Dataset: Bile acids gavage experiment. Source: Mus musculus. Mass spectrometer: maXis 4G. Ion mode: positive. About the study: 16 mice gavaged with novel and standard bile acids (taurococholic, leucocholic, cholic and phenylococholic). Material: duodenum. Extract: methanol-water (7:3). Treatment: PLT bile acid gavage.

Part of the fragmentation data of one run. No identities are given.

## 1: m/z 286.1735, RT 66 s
86.1000 6
110.0402 11
110.0774 11
115.0898 7
116.0754 6
136.0179 6
153.0424 100
154.0262 20
154.0489 10
167.1185 7

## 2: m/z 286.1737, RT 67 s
110.0407 10
110.0759 9
112.0927 6
141.1058 6
147.1157 6
153.0435 100
154.0267 14
156.0790 6
175.1199 9
215.1410 13

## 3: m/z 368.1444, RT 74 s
86.1044 7
110.0764 8
129.1040 14
136.0786 100
141.0674 8
145.0617 8
189.0880 9
201.1223 9
239.1098 9
243.1183 8

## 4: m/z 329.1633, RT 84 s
86.1018 24
110.0752 100
120.0675 22
129.1062 23
143.1189 16
156.0774 22
166.0636 24
169.0988 19
200.1039 17
201.0935 22

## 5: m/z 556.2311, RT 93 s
110.0757 100
129.1036 10
167.0936 17
194.1003 9
195.0898 55
196.0847 9
292.1042 15
310.1133 37
425.1402 16
556.2286 36

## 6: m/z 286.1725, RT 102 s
84.0856 12
86.1033 11
95.0279 11
110.0766 20
112.0539 22
129.1061 11
136.0649 100
173.0969 12
185.1033 10
209.0994 10

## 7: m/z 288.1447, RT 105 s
84.0863 30
102.0625 13
112.0532 50
116.0752 16
129.1053 15
130.0892 15
136.0641 100
137.0705 11
138.0671 11
167.1227 11

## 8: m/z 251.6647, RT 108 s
84.0504 8
110.0765 12
120.0881 17
129.1043 23
136.0628 13
141.1077 9
175.1185 9
198.9329 23
216.9439 13
234.9505 100

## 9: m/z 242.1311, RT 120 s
83.0675 13
84.0886 13
86.0977 9
110.0756 100
112.0884 10
155.0977 9
156.0784 16
156.1005 12
157.0873 10
175.1166 9

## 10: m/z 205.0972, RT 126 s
91.0592 32
115.0577 68
117.0622 45
118.0684 100
130.0681 45
132.0836 26
142.0671 38
143.0748 80
144.0824 23
146.0624 25

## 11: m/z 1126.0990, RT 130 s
146.0626 4
188.0714 82
189.0731 10
203.0530 3
205.0973 100
206.0764 2
206.1005 13
922.0029 18
923.0242 4
924.0144 2

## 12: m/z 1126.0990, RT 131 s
188.0717 74
189.0744 11
203.0490 2
205.0980 100
206.1024 9
207.1043 2
922.0128 17
923.0255 4

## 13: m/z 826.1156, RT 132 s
188.0704 71
189.0768 4
190.0770 2
205.0972 23
206.0992 4
227.0817 4
250.0696 3
622.0271 100
623.0283 17
624.0366 3

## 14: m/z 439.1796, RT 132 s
96.0498 12
102.0584 25
120.0833 100
121.0860 11
159.0778 45
169.1005 19
173.1273 13
217.1004 20
235.1108 20
256.0932 20

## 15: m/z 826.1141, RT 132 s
146.0622 3
152.0582 3
188.0724 46
189.0764 8
205.0979 19
206.1001 3
227.0809 4
622.0287 100
623.0334 14
644.0022 2

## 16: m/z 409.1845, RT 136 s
84.0852 6
110.0738 6
116.0763 7
144.0845 10
146.0626 34
156.0862 5
188.0729 100
189.0750 15
205.0952 8
229.1138 6

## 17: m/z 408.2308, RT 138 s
110.0743 22
116.0758 25
120.0842 31
126.0948 24
156.0783 17
187.0874 14
187.1057 18
188.0709 100
189.0746 23
229.1207 15

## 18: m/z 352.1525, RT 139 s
102.0577 21
120.0851 100
121.0864 16
129.1053 42
136.0802 67
141.1068 16
148.0664 19
156.0779 34
177.1042 28
207.1130 20

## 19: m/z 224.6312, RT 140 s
84.0853 26
103.0580 51
110.0774 18
120.0857 100
121.0882 22
129.1046 33
130.0890 12
136.0714 17
174.9842 16
184.9689 17

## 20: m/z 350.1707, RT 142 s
84.0856 27
110.0757 52
120.0840 100
129.1074 33
136.0778 20
141.1048 21
147.1151 19
156.0791 22
169.0990 23
175.1198 26

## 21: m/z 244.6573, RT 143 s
84.0858 99
103.0617 16
110.0749 33
112.0888 17
120.0838 26
129.1047 100
130.0517 16
142.0523 27
147.1171 17
175.1240 19

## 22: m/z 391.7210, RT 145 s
115.0896 73
120.0850 48
129.1048 71
141.1053 100
169.0981 74
169.1351 71
197.1291 62
212.1030 38
258.1458 55
276.1569 53

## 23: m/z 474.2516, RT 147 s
110.0767 35
129.1045 37
155.0838 27
157.0963 26
173.0933 100
183.1157 56
197.1279 34
201.1228 32
203.1062 39
244.1306 29

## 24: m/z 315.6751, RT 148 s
110.0765 60
116.0743 68
127.0912 67
129.1060 100
130.0867 42
155.0845 74
156.0757 43
173.1290 45
175.1190 53
189.0905 41

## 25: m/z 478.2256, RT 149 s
84.0846 16
102.0578 15
110.0752 19
120.0854 100
129.1080 18
136.0763 15
165.1051 33
185.0591 15
186.0905 21
203.1042 40

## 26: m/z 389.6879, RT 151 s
110.0752 100
129.1054 46
130.0892 41
132.1054 28
141.1043 26
143.1199 30
175.1089 32
199.1077 26
215.1395 74
227.1021 31

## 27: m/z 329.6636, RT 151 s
84.0867 16
86.1019 14
110.0757 13
116.0738 10
129.1046 22
175.1210 13
195.1153 17
217.1182 100
226.1535 14
229.1556 11

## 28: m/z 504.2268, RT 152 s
86.1005 52
129.1055 51
143.1191 100
155.0850 54
159.0780 48
171.1153 51
185.0569 45
187.1071 71
201.1227 59
234.1074 53

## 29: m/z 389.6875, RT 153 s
86.1016 48
110.0761 95
129.1047 80
132.1042 43
143.1206 100
159.0784 51
187.1088 41
189.1247 51
201.0874 44
203.1032 89

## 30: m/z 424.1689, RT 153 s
84.0491 10
102.0597 14
110.0736 12
120.0843 100
129.1044 15
130.0532 15
148.0639 16
241.0825 13
249.1220 15
259.0915 10

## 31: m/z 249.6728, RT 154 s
86.1012 38
110.0753 21
115.0910 8
116.0749 25
130.1003 17
140.0839 15
156.0797 7
158.0950 20
175.1199 100
176.1246 11

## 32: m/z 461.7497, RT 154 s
169.0990 58
187.1081 100
201.1177 30
214.1196 28
217.0849 35
234.1073 29
240.1355 52
390.7166 51
426.2315 32
444.2414 29

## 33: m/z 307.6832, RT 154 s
84.0856 27
86.1019 36
110.0741 64
120.0858 36
129.1046 100
136.0783 26
143.1209 65
158.0943 25
171.1117 24
175.1207 90

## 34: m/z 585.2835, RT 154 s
127.0898 45
129.1043 18
155.0845 100
169.1349 12
197.1281 10
241.0822 11
252.1337 35
323.2098 19
351.1982 15
528.2611 9

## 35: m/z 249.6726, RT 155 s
86.1020 36
110.0746 20
115.0899 10
116.0751 25
130.1005 12
140.0854 16
158.0939 21
175.1207 100
176.1222 11
185.1079 10

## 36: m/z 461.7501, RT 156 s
129.1065 100
147.1151 49
173.1319 61
187.1085 62
197.1303 50
201.0879 72
201.1246 92
215.1408 57
243.1337 89
244.0925 55

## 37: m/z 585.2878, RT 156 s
110.0734 40
127.0913 35
129.1049 61
147.0812 45
155.0840 100
187.1096 34
200.1362 31
234.1437 39
252.1343 56
402.1542 29

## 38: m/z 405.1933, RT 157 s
86.1020 79
110.0759 65
129.1055 88
143.1220 77
156.0799 92
185.1660 100
191.1026 57
215.1392 61
233.1444 45
243.1350 41

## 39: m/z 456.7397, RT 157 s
110.0745 54
129.1062 55
130.0894 32
147.1151 40
166.0641 50
209.1401 44
220.1080 34
237.1339 98
244.1289 100
251.1500 33

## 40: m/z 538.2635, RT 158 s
102.0602 17
129.1054 66
133.0646 100
227.0666 43
242.1845 44
244.0932 93
262.1042 38
327.1275 16
385.2043 18
470.2922 17

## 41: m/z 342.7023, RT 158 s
86.1015 56
116.0757 32
129.1027 36
143.1201 68
155.0868 32
156.0773 31
175.1203 100
183.1485 30
227.1034 30
309.1421 30

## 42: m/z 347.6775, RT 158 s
86.1014 61
110.0753 55
129.1067 47
136.0788 100
143.1194 38
175.1195 47
183.1133 70
199.1807 56
201.1223 89
229.1190 76

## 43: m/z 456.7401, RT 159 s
110.0757 19
129.1048 34
169.0980 17
187.1072 15
201.1276 17
215.1376 24
229.1549 15
237.1379 18
244.1292 100
258.1415 16

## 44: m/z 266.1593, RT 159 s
84.0861 60
86.1021 25
110.0737 38
120.0836 43
124.0891 15
129.1054 100
136.0780 21
143.1210 26
209.0934 27
226.1247 14

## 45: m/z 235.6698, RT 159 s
84.0863 26
86.1031 15
103.0567 16
110.0743 16
116.0735 11
120.0843 100
130.0899 34
147.1111 11
156.0829 9
175.1228 10

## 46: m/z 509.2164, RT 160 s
110.0756 36
155.1189 65
156.0800 66
201.1268 45
203.1202 100
229.1203 37
245.1156 30
251.1514 43
257.1246 57
324.1649 34

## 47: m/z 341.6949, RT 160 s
84.0876 35
86.1015 47
110.0754 80
112.0920 26
120.0839 43
129.1052 100
136.0783 93
155.0832 43
156.0794 44
175.1218 40

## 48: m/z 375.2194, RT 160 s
86.1020 32
110.0762 33
116.0748 31
129.1046 100
136.0788 35
143.1204 33
173.1279 60
201.1241 34
233.1292 46
279.1315 40

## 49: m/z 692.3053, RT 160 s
129.1033 24
159.0804 38
173.1298 97
201.1232 100
245.1106 23
249.1069 34
274.1019 28
327.1316 25
403.1407 42
444.2003 33

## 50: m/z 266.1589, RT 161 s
84.0855 7
103.0594 12
110.0754 9
120.0841 100
121.0872 15
124.0902 5
129.1059 16
159.0928 7
170.0613 7
170.0930 6

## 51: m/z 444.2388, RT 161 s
116.0737 45
171.1510 41
199.1097 41
199.1436 55
215.1387 59
217.1167 62
227.1024 100
228.1335 92
229.1208 46
245.1117 44

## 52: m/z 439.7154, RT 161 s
110.0768 60
129.1055 69
171.0776 74
187.0721 47
213.1245 100
215.1376 46
217.0824 49
219.0796 90
227.1026 48
244.1666 55

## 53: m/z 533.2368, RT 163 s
86.1000 52
110.0745 40
129.1047 68
141.1052 44
143.1185 35
147.1141 37
169.0997 59
189.0883 55
217.0834 36
318.1469 100

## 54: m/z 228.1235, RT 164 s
84.0863 13
110.0760 100
115.0586 17
130.0683 22
132.0826 35
142.0688 22
156.0766 30
159.0939 47
170.0616 56
171.0627 13

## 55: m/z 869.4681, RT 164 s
229.1498 6
244.1312 6
245.1833 5
325.1817 13
326.1855 5
341.1820 8
568.3445 13
626.3200 6
867.4780 9
869.4675 100

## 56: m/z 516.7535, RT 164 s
86.1016 26
129.1056 23
147.0805 44
147.1153 23
187.1093 24
215.1372 28
246.1433 48
254.1510 100
272.1598 58
371.2293 27

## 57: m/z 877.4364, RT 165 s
215.1311 11
248.1241 8
352.1915 8
356.1448 10
493.1964 9
635.3172 10
663.3162 25
664.3152 14
707.3510 8
877.4388 100

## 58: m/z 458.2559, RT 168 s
86.1021 27
129.1051 26
136.0776 11
143.1198 56
171.1161 24
187.1094 100
187.1444 12
197.1306 13
229.1573 20
245.1132 13

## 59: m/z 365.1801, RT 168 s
102.0586 35
110.0753 68
120.0837 100
124.0904 58
129.1045 49
136.0788 100
156.0780 36
166.0884 52
173.0912 33
227.1124 66

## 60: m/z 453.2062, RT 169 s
110.0746 12
120.0843 92
129.1061 21
175.1208 14
177.1037 100
178.1067 12
205.0985 42
255.1444 45
272.1705 19
343.2068 37

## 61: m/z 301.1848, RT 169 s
84.0860 71
86.1027 75
110.0741 48
129.1049 99
130.0896 44
143.1199 57
147.1167 59
155.1207 56
157.1371 35
204.1353 100

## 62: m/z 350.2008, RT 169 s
102.0593 46
110.0754 41
120.0841 62
129.1061 88
130.0914 40
131.0870 38
147.1148 57
156.0800 45
235.1067 86
244.1638 100

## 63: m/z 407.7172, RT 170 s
120.0857 95
129.1060 78
130.0533 73
147.0787 100
183.1131 34
213.0889 60
230.1132 40
233.1665 55
244.1690 30
294.1442 78

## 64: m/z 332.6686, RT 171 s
84.0866 67
86.1005 22
110.0753 39
120.0844 35
129.1049 60
133.0344 33
150.0592 23
156.0787 33
173.1304 100
188.0698 25

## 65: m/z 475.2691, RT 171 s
86.1019 88
129.1055 43
148.0632 93
187.1450 34
199.1813 100
201.1239 40
215.1384 33
227.1740 38
231.0977 53
249.1075 76

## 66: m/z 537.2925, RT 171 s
86.0999 28
129.1050 36
131.1204 28
201.1218 27
215.1382 30
225.1257 35
229.1182 40
242.1513 100
246.1806 30
293.1101 30

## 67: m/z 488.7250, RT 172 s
120.0843 100
177.1036 16
191.1194 13
205.0980 10
215.1391 10
255.1447 22
272.1697 11
276.1342 33
343.2067 32
458.2335 22

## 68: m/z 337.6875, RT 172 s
84.0857 31
86.1021 22
120.0853 15
129.1053 100
136.0806 14
143.1207 38
156.0793 15
175.1207 18
209.0939 14
226.1201 20

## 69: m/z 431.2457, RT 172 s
120.0839 54
129.1053 35
133.0633 41
157.1362 99
173.0938 30
185.1303 100
199.1816 37
229.1184 68
245.1126 31
246.1448 89

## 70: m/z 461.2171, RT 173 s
110.0773 62
129.1046 100
143.1205 56
156.0812 71
171.1138 57
201.0871 58
201.1250 74
215.1392 91
229.1195 65
247.1297 73

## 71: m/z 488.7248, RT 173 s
120.0842 100
121.0876 9
177.1038 18
191.1187 11
205.0971 10
255.1451 22
272.1698 13
276.1331 32
343.2075 33
458.2337 20

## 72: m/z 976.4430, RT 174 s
229.1541 71
329.1715 74
378.1718 99
429.2724 81
458.2446 81
631.2996 71
675.3550 85
700.2935 76
973.5000 88
974.4573 100

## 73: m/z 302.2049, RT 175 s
84.0887 15
86.1002 24
110.0739 32
112.0905 15
120.0842 19
129.1056 24
130.0924 21
142.0712 13
143.1210 100
175.0914 13

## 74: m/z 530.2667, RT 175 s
129.1049 60
173.0570 51
183.1523 50
201.1242 62
215.1405 69
229.1555 54
244.1667 66
288.0802 100
358.1993 83
459.2565 38

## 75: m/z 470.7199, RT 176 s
86.1008 27
129.1059 41
147.0784 41
187.1090 28
201.1216 30
217.0841 33
217.1193 52
227.1749 32
244.1290 100
246.1425 56

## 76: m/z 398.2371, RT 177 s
86.1018 47
116.0739 44
141.1050 39
175.1215 71
185.1649 38
186.1242 46
187.1093 63
199.1820 100
213.1604 45
227.1741 35

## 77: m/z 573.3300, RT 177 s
110.0762 32
129.1053 38
175.1199 33
185.0960 41
201.1228 46
213.0863 34
215.1384 51
229.1551 72
300.1544 32
573.3309 100

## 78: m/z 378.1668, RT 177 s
86.1016 25
110.0755 100
120.0842 34
129.1057 38
150.0598 21
156.0799 34
166.0867 19
167.0934 17
201.1255 22
213.0905 17

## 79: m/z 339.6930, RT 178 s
110.0742 15
120.0842 20
129.1059 26
136.0780 100
137.0810 14
147.1135 18
171.1166 15
181.0984 17
187.1417 14
193.0969 34

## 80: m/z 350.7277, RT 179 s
86.1013 98
110.0753 53
120.0848 61
129.1060 88
130.0907 58
136.0802 34
173.1307 61
185.1664 100
187.0709 38
189.1617 60

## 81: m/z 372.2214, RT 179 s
86.1007 24
110.0752 61
116.0746 35
129.1047 97
156.0797 61
173.1299 100
175.1206 47
186.1252 27
213.0976 31
229.1562 29

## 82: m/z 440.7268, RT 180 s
86.1031 36
110.0754 58
120.0853 30
129.1044 39
156.0797 29
201.1241 100
209.1067 35
239.1171 27
310.1494 53
437.2097 42

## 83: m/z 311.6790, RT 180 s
84.0867 23
86.1005 30
110.0743 27
120.0843 100
129.1043 62
130.0891 15
165.1051 17
173.1291 39
240.1306 14
258.1436 21

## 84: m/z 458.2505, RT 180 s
86.1009 47
173.1298 48
185.1653 59
201.1235 55
213.1610 43
215.1390 100
227.1019 41
229.1537 63
231.0970 65
272.1596 47

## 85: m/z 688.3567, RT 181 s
228.1333 46
229.1541 64
243.1099 100
244.1649 42
245.1138 99
314.1817 84
342.1725 55
541.3069 49
569.3008 41
688.3669 45

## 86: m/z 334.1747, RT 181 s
84.0870 18
86.1012 24
103.0577 12
110.0743 47
120.0839 100
146.0672 12
147.1162 14
183.1168 14
187.1442 19
263.1372 15

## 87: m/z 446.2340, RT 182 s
86.1012 49
110.0760 60
129.1067 69
187.1457 70
201.1251 95
215.1395 100
216.0989 63
217.0824 64
229.1184 65
247.1114 46

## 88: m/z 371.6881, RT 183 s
86.1015 19
110.0751 49
120.0841 15
129.1048 44
131.0844 44
156.0790 100
159.0779 17
173.1292 23
229.1532 19
269.1608 23

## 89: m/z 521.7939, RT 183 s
187.1085 14
200.1407 100
228.1347 78
229.1276 15
242.1476 19
263.1406 14
279.1339 52
280.1384 15
310.1728 22
341.2158 17

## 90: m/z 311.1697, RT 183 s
86.1010 33
110.0752 42
112.0903 23
120.0844 100
129.1073 24
156.0774 27
158.0947 22
175.0911 21
175.1184 45
235.1076 30

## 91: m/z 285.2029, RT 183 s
84.0864 24
86.1020 19
110.0753 10
129.1051 26
130.0901 38
147.1152 54
185.1671 18
199.1825 14
244.1651 100
245.1656 12

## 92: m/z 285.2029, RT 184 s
84.0852 16
86.1016 25
110.0754 15
120.0844 16
129.1047 33
130.0884 35
147.1151 60
226.1568 25
244.1660 100
245.1676 15

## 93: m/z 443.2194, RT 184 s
86.1014 47
110.0759 65
157.1358 67
159.0787 50
185.1289 70
201.1241 51
229.1203 62
229.1546 100
261.1449 73
338.1826 52

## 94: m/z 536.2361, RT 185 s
86.1010 28
120.0839 30
129.1066 28
136.0785 50
141.0691 100
159.0783 21
201.1230 95
237.1232 20
256.0934 95
274.1021 53

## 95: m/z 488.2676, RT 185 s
84.0855 52
86.1020 100
110.0745 99
120.0832 83
129.1049 89
197.1312 65
201.1244 54
215.1396 97
243.1335 83
244.0920 56

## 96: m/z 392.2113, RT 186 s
86.1020 52
103.0573 22
110.0759 73
116.0738 27
120.0844 86
136.0793 100
167.0857 23
187.1104 25
213.0895 22
279.1342 43

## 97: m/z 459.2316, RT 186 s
86.1014 47
129.1059 46
185.1671 62
199.1093 39
200.1401 43
201.1242 100
229.1176 42
229.1550 71
231.1004 40
245.1134 66

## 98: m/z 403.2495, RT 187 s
86.1017 50
110.0761 13
120.0834 17
129.1048 23
130.0668 11
143.1202 100
144.1230 12
159.0940 17
171.1156 17
173.1321 11

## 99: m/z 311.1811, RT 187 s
84.0501 22
84.0850 17
103.0581 21
110.0754 34
120.0840 100
121.0898 22
129.1044 85
130.0509 20
156.0795 21
175.1197 20

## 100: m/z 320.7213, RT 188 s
84.0857 18
86.1015 20
110.0750 17
120.0849 29
129.1044 32
130.0898 25
143.1205 58
147.1149 58
226.1556 17
244.1653 100

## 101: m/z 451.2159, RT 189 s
86.1013 34
110.0752 60
116.0734 33
120.0853 100
129.1052 81
136.0801 81
166.0874 29
187.0724 32
215.1383 30
294.1367 29

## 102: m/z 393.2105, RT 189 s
84.0863 42
86.1019 23
110.0760 65
116.0758 31
120.0838 100
129.1052 40
136.0785 43
182.1287 28
183.1128 44
279.1317 27

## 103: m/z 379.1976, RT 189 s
110.0745 55
120.0840 70
129.1069 41
136.0772 55
185.0934 34
201.1304 35
223.1083 48
243.0876 100
244.1668 81
377.1388 40

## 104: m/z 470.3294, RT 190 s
120.0837 30
129.1042 71
130.0690 27
147.0780 26
147.1149 35
159.0917 27
171.1153 27
183.1507 39
199.1793 48
244.1651 100

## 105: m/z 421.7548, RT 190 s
86.1010 69
120.0852 74
129.1061 99
136.0777 86
143.1211 37
147.1159 40
199.1807 100
200.1401 37
201.1252 35
204.1366 36

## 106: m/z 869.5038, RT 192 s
129.1058 17
227.1027 23
243.1346 14
318.1750 12
359.1694 13
377.1418 21
431.2477 26
657.3564 50
658.3615 35
869.5042 100

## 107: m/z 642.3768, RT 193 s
129.1059 15
143.1201 14
169.1348 22
171.1143 42
197.1290 26
244.1656 43
254.1502 24
272.1603 100
284.1950 36
342.1644 15

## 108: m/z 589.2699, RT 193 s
157.1351 67
185.1292 46
201.1246 100
229.1550 63
243.1328 96
259.0917 51
272.1715 32
314.2020 41
390.1851 54
587.3424 32

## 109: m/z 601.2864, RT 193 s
173.0937 17
201.1246 100
228.1346 21
229.1185 60
263.0875 17
313.2215 34
330.1621 16
341.2173 23
442.2708 22
599.3848 25

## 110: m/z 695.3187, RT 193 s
229.1191 37
247.0721 39
373.2049 44
394.1297 45
417.1346 99
422.1581 50
472.1819 48
548.1802 41
693.3250 45
695.3176 100

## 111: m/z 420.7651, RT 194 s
86.1022 36
120.0846 42
129.1051 49
141.1050 100
159.0934 46
169.1003 58
175.1187 35
183.1501 68
259.1398 39
272.1666 36

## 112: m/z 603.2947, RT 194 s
143.1205 84
171.1140 49
173.1300 25
201.1244 100
228.1349 87
229.1192 42
245.0764 30
263.0868 38
286.1367 25
313.2198 45

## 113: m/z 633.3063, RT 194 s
129.1049 25
187.1099 26
201.1236 27
215.1366 28
217.0818 34
243.1367 58
244.1297 26
259.0949 24
272.1702 100
274.1039 36

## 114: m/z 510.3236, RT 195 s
110.0748 6
116.0739 6
169.0994 12
197.1270 8
199.1812 9
213.1233 100
214.1258 13
227.1751 9
284.1582 22
285.1623 6

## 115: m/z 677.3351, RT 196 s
157.1363 18
185.0932 19
185.1298 19
201.1251 14
213.0871 33
217.0815 14
231.0966 29
265.0845 17
362.1357 100
363.1402 20

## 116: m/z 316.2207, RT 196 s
84.0856 8
86.1017 100
87.1067 9
91.0598 4
103.0598 6
110.0744 17
120.0840 26
129.1030 8
130.0695 6
157.1356 19

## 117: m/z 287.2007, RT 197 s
84.0872 28
86.1021 26
110.0741 18
120.0840 16
129.1047 46
130.0896 53
147.1140 86
173.1301 100
199.1834 49
260.1943 34

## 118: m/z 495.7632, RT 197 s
110.0752 59
120.0850 46
129.1064 62
143.1205 100
171.1166 48
215.1394 79
230.1138 45
253.1280 61
493.2057 75
493.2754 66
